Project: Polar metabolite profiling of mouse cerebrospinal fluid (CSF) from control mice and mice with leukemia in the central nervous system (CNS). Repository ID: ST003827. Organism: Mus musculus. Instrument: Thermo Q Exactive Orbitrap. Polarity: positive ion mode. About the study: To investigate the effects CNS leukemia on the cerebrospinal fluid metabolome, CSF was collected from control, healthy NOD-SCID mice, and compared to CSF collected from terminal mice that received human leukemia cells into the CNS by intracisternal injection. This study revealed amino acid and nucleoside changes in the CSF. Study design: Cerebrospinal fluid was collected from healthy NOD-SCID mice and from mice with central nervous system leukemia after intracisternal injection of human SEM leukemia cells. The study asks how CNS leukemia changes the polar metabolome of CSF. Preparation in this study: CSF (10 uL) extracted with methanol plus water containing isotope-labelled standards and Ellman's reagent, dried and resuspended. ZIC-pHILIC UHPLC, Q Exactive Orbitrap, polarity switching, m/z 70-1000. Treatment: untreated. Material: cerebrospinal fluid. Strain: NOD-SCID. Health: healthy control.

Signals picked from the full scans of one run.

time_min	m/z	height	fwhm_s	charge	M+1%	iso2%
6.88	203.139	4.5e6	27	1	12	-
6.91	178.196	3.5e6	11	1	11	-
6.96	178.140	7.1e6	19	-	-	-
6.96	178.144	3.8e6	14	-	-	-
7.04	259.176	4.4e6	17	1	15	-
7.04	407.249	3.6e6	19	1	18	-
7.07	359.228	9.6e6	13	1	17	-
7.07	170.129	5.3e6	10	1	9	-
7.07	432.031	4.0e6	16	1	19	-
7.07	219.097	3.3e6	10	-	-	-
7.09	176.118	4.5e6	11	-	-	-
7.12	291.154	1.4e7	8	1	11	-
7.12	288.155	5.3e6	8	-	-	-
7.12	128.070	3.8e6	11	-	-	-
7.12	154.134	3.1e6	10	-	-	-
7.15	362.228	9.3e6	24	1	14	-
7.15	172.060	5.7e6	92	1	8	-
7.15	280.138	4.3e6	8	1	13	-
7.15	116.070	4.2e6	6	-	-	-
7.17	104.070	3.3e7	6	-	-	-
7.17	189.087	2.2e7	6	1	7	-
7.17	170.092	1.2e7	21	1	8	-
7.17	130.050	1.0e7	6	-	-	-
7.17	245.076	4.0e6	11	1	13	-
7.17	317.086	3.1e6	8	1	16	-
7.20	139.050	5.4e7	6	1	7	-
7.20	157.061	3.2e7	6	1	6	-
7.20	206.102	2.7e7	6	1	9	-
7.20	118.086	1.3e7	19	1	5	-
7.20	124.100	1.1e7	14	-	-	-
7.20	275.087	4.8e6	13	1	13	-
7.20	154.050	4.1e6	8	-	-	-
7.20	294.081	3.2e6	6	-	-	-
7.20	257.076	3.0e6	10	-	-	-
7.22	120.065	4.6e7	17	1	4	-
7.22	369.153	4.1e6	13	1	13	-
7.28	104.070	1.6e8	6	-	-	-
7.28	123.084	1.3e8	6	-	-	-
7.28	224.112	2.3e7	13	1	8	-
7.30	116.071	8.7e6	16	-	-	-
